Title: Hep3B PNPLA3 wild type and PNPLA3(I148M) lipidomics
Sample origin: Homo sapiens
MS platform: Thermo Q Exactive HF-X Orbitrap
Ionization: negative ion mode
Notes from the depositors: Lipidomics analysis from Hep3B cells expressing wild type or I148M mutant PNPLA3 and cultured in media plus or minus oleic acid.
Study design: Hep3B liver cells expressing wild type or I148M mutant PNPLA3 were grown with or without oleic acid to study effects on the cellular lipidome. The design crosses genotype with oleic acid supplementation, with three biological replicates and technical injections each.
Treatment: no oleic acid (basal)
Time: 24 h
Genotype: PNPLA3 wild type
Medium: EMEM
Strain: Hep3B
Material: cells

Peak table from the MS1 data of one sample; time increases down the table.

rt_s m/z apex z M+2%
952 674.4848 5.7e4 - -
953 1222.8050 1.3e5 1 -
953 242.9945 4.3e4 - -
954 723.4981 3.9e4 - -
954 356.1442 3.6e4 - -
956 916.6019 1.5e5 1 -
957 884.6927 1.3e5 1 -
957 780.5922 5.7e4 - -
957 1645.3397 5.0e4 - -
957 295.2278 4.0e4 - -
957 269.2124 3.8e4 - -
958 868.6448 1.7e5 1 -
958 838.6895 4.6e4 - -
958 983.6132 3.8e4 - -
959 967.6353 2.5e5 1 21
959 874.6305 1.7e5 1 24
959 1035.6231 1.2e5 1 -
959 954.6419 6.3e4 - -
959 658.4779 4.3e4 - -
959 581.1380 3.9e4 - -
960 918.6236 2.8e5 - -
960 883.6921 1.8e5 - -
960 945.6393 5.0e4 - -
960 699.4960 5.0e4 - -
960 1097.5934 5.0e4 - -
960 868.6885 4.7e4 - -
960 783.6155 4.6e4 - -
960 822.6379 3.6e4 - -
960 928.6265 1.2e5 1 -
960 640.5891 1.1e5 1 -
960 961.6197 1.1e5 1 -
960 708.5770 1.1e5 1 -
960 1103.6094 6.2e4 1 -
960 1029.6055 5.7e4 - -
960 742.5745 5.7e4 - -
960 720.5891 4.0e4 - -
960 1165.5801 3.8e4 - -
961 778.6175 2.3e5 1 -
961 866.5891 1.5e5 - -
961 710.6270 1.4e5 1 -
961 934.6546 4.4e4 - -
962 919.6275 1.5e5 - -
962 894.6609 1.2e5 1 -
962 821.6314 6.8e4 - -
962 1618.3222 4.2e4 - -
963 831.7333 6.5e4 - -
963 1237.8138 4.9e4 - -
963 810.5292 4.4e4 - -
963 215.0922 3.6e4 - -
964 692.6202 2.6e5 1 -
964 831.6946 1.3e5 - -
964 214.4468 8.3e4 - -
964 773.6440 7.4e4 - -
964 786.6022 6.5e4 - -
964 857.7126 5.7e4 - -
964 455.4108 5.0e4 - -
964 753.5762 4.0e4 - -
965 760.6086 2.9e5 1 -
965 695.5954 2.3e5 1 -
965 1337.8667 1.7e5 1 35
965 668.5764 1.6e5 1 51
965 836.6295 8.2e4 1 -
965 1519.8440 8.1e4 1 -
965 934.5773 4.4e4 - -
965 646.6151 4.1e4 - -
965 567.5363 3.9e4 - -
966 632.5990 1.8e5 1 -
966 407.1687 9.1e4 - -
966 1004.7256 9.1e4 1 -
966 1373.8454 8.0e4 1 59
966 1468.8410 5.3e4 - -
966 996.6130 4.8e4 - -
966 1472.3632 4.2e4 - -
967 792.5853 1.2e5 1 -
967 657.4746 1.1e5 - -
967 955.6451 5.0e4 - -
967 1470.3650 4.6e4 - -
967 401.0827 3.7e4 - -
968 922.6610 3.6e5 1 16
968 890.5892 3.0e5 1 22
968 708.6153 3.0e5 1 -
968 662.6094 1.3e5 1 -
968 958.5757 9.0e4 1 -
968 713.5379 4.9e4 - -
968 595.3253 4.4e4 - -
968 769.6241 4.3e4 - -
968 297.2436 3.7e4 - -
968 243.1601 3.7e4 - -
968 1264.7754 2.1e5 1 32
968 1150.7823 1.4e5 1 -
968 808.6681 8.5e4 1 -
968 860.5954 6.0e4 - -
968 1186.7601 4.5e4 1 -
968 1026.5644 4.3e4 - -
970 835.6279 2.6e5 - -
970 936.6715 2.2e5 1 -
970 1206.8102 1.5e5 1 38
970 752.6029 8.1e4 1 -
970 684.6149 7.7e4 - -
970 699.4961 3.7e4 - -
971 710.6516 5.9e4 - -
972 764.6032 2.6e5 1 15
972 696.6162 1.3e5 1 -
973 734.5921 5.1e4 - -
974 778.6403 9.9e4 - -
975 902.6097 5.3e4 - -
976 719.5865 8.3e4 - -
976 640.5906 3.8e4 - -
976 582.8810 3.6e4 - -
976 868.6890 2.4e5 1 -
976 988.6374 4.5e4 - -
977 895.6242 7.4e4 - -
977 682.5987 6.0e4 - -
977 606.5838 5.1e4 - -
977 750.5870 4.9e4 - -
977 694.5927 4.9e4 - -
978 1061.6380 1.1e5 - -
978 642.5603 8.3e4 1 -
978 857.7738 5.4e4 - -
978 1123.6079 4.9e4 1 -
978 941.6375 4.2e4 - -
978 792.6144 3.8e4 - -
979 747.6167 1.6e5 1 -
979 778.6204 7.9e4 - -
979 710.6292 7.6e4 1 -
979 1102.7231 6.0e4 1 -
979 1129.6253 5.9e4 1 -
979 995.6581 5.2e4 - -
979 971.6567 4.7e4 - -
980 797.6556 2.7e5 1 18
980 894.6195 1.1e5 - -
980 920.6375 7.1e4 1 -
980 847.6489 5.3e4 1 -
980 242.9944 4.5e4 - -
980 738.5830 4.1e4 - -
980 943.7121 3.6e4 - -
981 857.5798 5.3e4 - -
981 666.6047 5.1e4 - -
983 983.8407 1.3e5 1 23
983 850.6329 1.1e5 1 -
983 988.7320 5.1e4 1 -
983 928.6760 4.9e4 - -
983 1055.6218 4.8e4 1 -
983 1397.8889 4.4e4 - -
983 1221.8208 1.1e5 1 -
983 1051.8281 9.6e4 1 27
983 778.6395 7.3e4 - -
983 1175.8167 5.2e4 1 -
983 248.8871 3.7e4 - -
984 1134.7873 1.7e5 1 32
984 1384.7554 7.1e4 1 -
984 710.6509 6.4e4 - -
985 812.6201 1.5e5 - -
985 1316.7682 1.5e5 1 32
985 1170.7659 1.3e5 1 50
985 1264.7536 5.3e4 1 -
985 1197.7828 5.2e4 1 -
985 1311.7528 3.7e4 - -
986 830.6078 3.1e5 1 -
986 659.4549 3.8e4 - -
987 249.0319 3.9e4 - -
987 265.1480 3.6e4 - -
989 910.6596 3.2e5 1 -
989 796.6689 9.1e4 - -
989 939.6806 7.3e4 - -
989 753.5322 5.8e4 - -
990 874.7009 2.3e5 1 16
990 668.5767 1.4e5 1 48
990 632.5989 1.3e5 1 -
990 695.5952 1.1e5 1 12
990 685.5443 4.4e4 - -
991 978.6467 3.7e4 - -
991 898.6998 9.6e4 1 19
991 1165.7668 5.5e4 1 -
991 772.5857 4.0e4 - -
993 863.6377 4.9e4 - -
993 662.6098 4.3e4 - -
993 776.6028 7.3e4 - -
993 708.6154 6.5e4 - -
994 730.5766 1.3e5 1 -
994 716.6169 3.6e4 - -
995 824.6183 2.8e5 1 -
995 737.5802 6.7e4 - -
995 348.9542 3.9e4 - -
996 242.9945 3.8e4 - -
996 1017.8376 3.7e4 - -
997 624.5940 3.0e5 1 -
998 734.5922 1.5e5 - -
998 1397.8887 1.0e5 1 -
998 894.6616 8.9e4 1 -
998 718.6150 6.9e4 - -
998 315.2540 4.1e4 - -
999 796.6297 2.8e5 - -
999 728.6418 2.7e5 1 -
999 666.6034 2.3e5 - -
999 848.6162 1.9e5 1 -
999 786.6017 1.6e5 1 -
999 204.9399 1.4e5 - -
999 692.9471 8.1e4 - -
999 280.9831 6.4e4 - -
999 539.5048 6.4e4 - -
999 874.6549 6.2e4 - -
999 486.9968 5.9e4 - -
999 861.5979 4.9e4 - -
999 728.5397 4.5e4 - -
999 754.5321 4.3e4 - -
999 373.0502 3.7e4 - -
999 306.9192 3.6e4 - -
1000 1341.2452 1.5e5 - -
1000 214.4431 1.4e5 - -
1000 778.6594 1.2e5 - -
1000 1340.2400 1.1e5 - -
1000 1330.2126 9.5e4 1 -
1000 654.6053 6.8e4 - -
1000 697.9612 6.1e4 - -
1000 302.8283 5.3e4 - -
1000 687.3395 5.2e4 - -
1000 803.5640 4.4e4 - -
1001 779.6603 9.4e4 - -
1001 446.9058 9.0e4 - -
1001 722.5915 7.5e4 - -
1001 582.8810 5.3e4 - -
1001 498.1535 5.3e4 - -
1001 726.5414 5.0e4 - -
1001 329.2332 4.6e4 - -
1001 650.5170 4.3e4 - -
1001 876.6509 4.1e4 - -
1001 334.9974 3.9e4 - -
1002 747.6160 1.7e5 - -
1002 982.6539 7.5e4 - -
1002 1086.7287 6.7e4 - -
1003 896.6367 7.4e4 - -
1003 629.4435 5.0e4 1 -
1003 1194.8105 4.9e4 - -
1003 858.6250 1.3e5 1 -
1003 1001.8421 7.2e4 1 47
1003 1125.8485 6.2e4 - -
1003 678.5490 5.2e4 - -
1003 874.5950 4.8e4 - -
1003 1008.8996 4.6e4 - -
1004 826.6778 2.9e5 1 -
1004 991.9027 1.3e5 1 26
1004 1059.8913 1.2e5 1 21
1004 862.6571 1.1e5 1 45
1004 720.5892 5.1e4 1 -
1004 1030.8707 4.5e4 - -
1004 797.6496 4.0e4 - -
1005 940.6711 2.6e5 1 16
1005 705.5769 6.0e4 - -
1005 732.5923 5.9e4 1 -
1005 1008.6607 4.5e4 - -
1005 889.6739 3.8e4 - -
1005 797.6560 3.7e4 - -
1006 913.6638 3.5e5 1 -
1007 758.6075 1.6e5 1 -
1007 785.6529 1.4e5 1 -
1007 981.6506 1.3e5 - -
1007 975.6342 3.8e4 - -
1007 1050.6415 3.8e4 - -
1007 1131.7648 3.7e4 - -
1008 882.7046 3.3e5 1 18
1009 900.6513 8.2e4 - -
1009 640.5811 6.8e4 - -
1010 780.5823 2.6e5 1 -
1010 950.6903 7.8e4 1 -
1010 674.4848 5.6e4 - -
1011 741.6527 9.2e4 - -
1011 851.6369 4.3e4 - -
1011 297.2435 4.0e4 - -
1011 1117.6259 3.9e4 - -
1012 809.6398 1.1e5 1 -
1012 426.4036 3.8e4 - -
1012 698.6307 3.7e4 - -
1013 786.6266 3.4e5 1 16
1013 708.6084 6.1e4 - -
1013 212.9645 3.6e4 - -
1014 762.6005 2.0e5 - -
1014 1083.7633 1.4e5 1 32
1014 764.6064 6.1e4 - -
1014 873.6996 4.1e4 - -
1014 824.6187 1.2e5 1 -
1014 796.6298 5.0e4 - -
1015 1057.7488 1.2e5 1 -
1015 894.6201 9.2e4 1 -
1016 774.6233 3.0e5 1 13
1016 748.6083 2.4e5 1 12
1016 680.6201 2.1e5 1 -
1016 1194.8098 1.3e5 1 31
1016 720.5905 5.3e4 - -
1017 706.6362 3.2e5 1 10
1017 723.6267 5.0e4 - -
1017 697.6136 4.5e4 - -
1018 520.9101 1.4e5 - -
1018 669.6140 6.7e4 - -
1018 696.6118 4.8e4 - -
1019 763.6040 1.2e5 - -
1019 843.5931 1.1e5 - -
1019 385.9388 4.8e4 - -
1019 1097.8597 4.4e4 - -
1020 742.6313 6.4e4 - -
1020 778.6389 6.4e4 - -
1020 1010.6089 3.9e4 - -
1021 942.6197 1.2e5 1 -
1021 839.6193 4.9e4 - -
1021 716.6174 4.2e4 - -
1021 841.6284 3.6e4 - -
1021 265.1479 3.6e4 - -
1022 873.6783 2.5e5 1 27
1022 848.6582 2.1e5 1 -
1022 992.6638 2.0e5 1 18
1023 771.6396 7.9e4 1 -
1023 1060.6491 6.6e4 1 -
1023 302.8316 4.7e4 - -
1023 986.6480 4.5e4 - -
1023 826.5616 3.8e4 - -
1023 741.5691 3.7e4 - -
1024 311.1687 2.5e5 - -
1024 766.6184 1.8e5 1 -
1024 214.4452 1.1e5 - -
1024 1411.9035 9.1e4 1 -
1024 664.6261 5.9e4 - -
1024 588.8981 5.7e4 - -
1024 242.9946 5.4e4 - -
1024 831.5962 5.1e4 - -
1024 249.0329 4.1e4 - -
1024 698.6311 1.3e5 1 -
1024 241.9961 1.1e5 - -
1024 920.6760 1.1e5 1 -
1024 1009.7484 8.5e4 1 -
1024 778.6572 8.2e4 1 -
1024 778.6107 7.1e4 1 -
1024 983.7325 7.0e4 1 -
1024 988.7031 4.7e4 - -
1024 743.6341 4.4e4 - -
1024 372.9015 4.4e4 - -
1024 658.4778 4.4e4 - -
1024 400.9093 3.9e4 - -
1024 744.5571 3.8e4 - -
1024 650.8682 3.7e4 - -
1025 868.6051 1.4e5 1 -
1025 744.5969 5.1e4 - -
1025 766.5405 4.1e4 - -
1025 844.6466 4.0e4 - -
1025 204.9702 3.8e4 - -
1026 452.9228 9.5e4 - -
1026 953.6949 6.2e4 - -
1027 1224.8192 4.9e4 - -
1028 368.9616 7.5e4 - -
1028 206.9421 4.4e4 - -
1028 297.0591 4.4e4 - -
1028 838.6341 4.3e4 - -
1029 763.6038 1.0e5 1 -
1029 770.6085 4.5e4 - -
1031 781.6087 9.5e4 - -
1032 736.6133 2.2e5 1 13
1032 762.6007 2.0e5 - -
1032 696.6076 1.2e5 1 39
1032 723.6268 9.3e4 1 -
1032 658.5921 4.6e4 - -
1032 660.6308 4.0e4 - -
1033 668.6206 2.6e5 1 -
1033 690.6418 6.8e4 1 -
1033 982.6730 4.2e4 - -
1033 530.3099 4.0e4 - -
1033 873.6419 1.7e5 - -
1034 915.6897 2.2e5 1 -
1035 918.6189 2.5e5 1 17
1035 986.6052 6.9e4 1 -
1035 954.6970 3.7e4 - -
1036 686.5089 4.8e4 - -
1036 963.6892 4.4e4 - -
1036 1054.5952 3.7e4 - -
1037 1064.6580 1.2e5 - -
1037 820.6459 1.1e5 1 -
1037 985.6375 5.6e4 - -
1037 567.5363 5.5e4 1 -
1037 945.7276 4.9e4 - -
1037 812.5853 4.5e4 - -
1037 956.6579 4.2e4 1 -
1037 1267.6161 3.9e4 - -
1038 872.6391 3.1e5 - -
1038 1001.8416 1.4e5 1 40
1038 1029.8688 1.3e5 1 -
1038 1131.6408 1.1e5 1 -
1038 1125.8489 9.0e4 1 -
1038 778.6384 8.3e4 - -
1038 870.7043 7.9e4 - -
1038 473.2826 7.7e4 - -
1038 214.4413 6.7e4 - -
1038 1007.8975 5.7e4 1 -
1038 859.2187 4.9e4 - -
1038 788.6171 4.1e4 - -
1038 979.6930 4.1e4 - -
1039 991.9020 2.3e5 1 18
1039 1059.8904 1.7e5 1 25
1039 896.6762 1.5e5 1 -
1039 962.6857 5.3e4 - -
1039 285.2070 4.9e4 - -
1039 940.6994 4.8e4 - -
1039 860.1607 4.7e4 - -
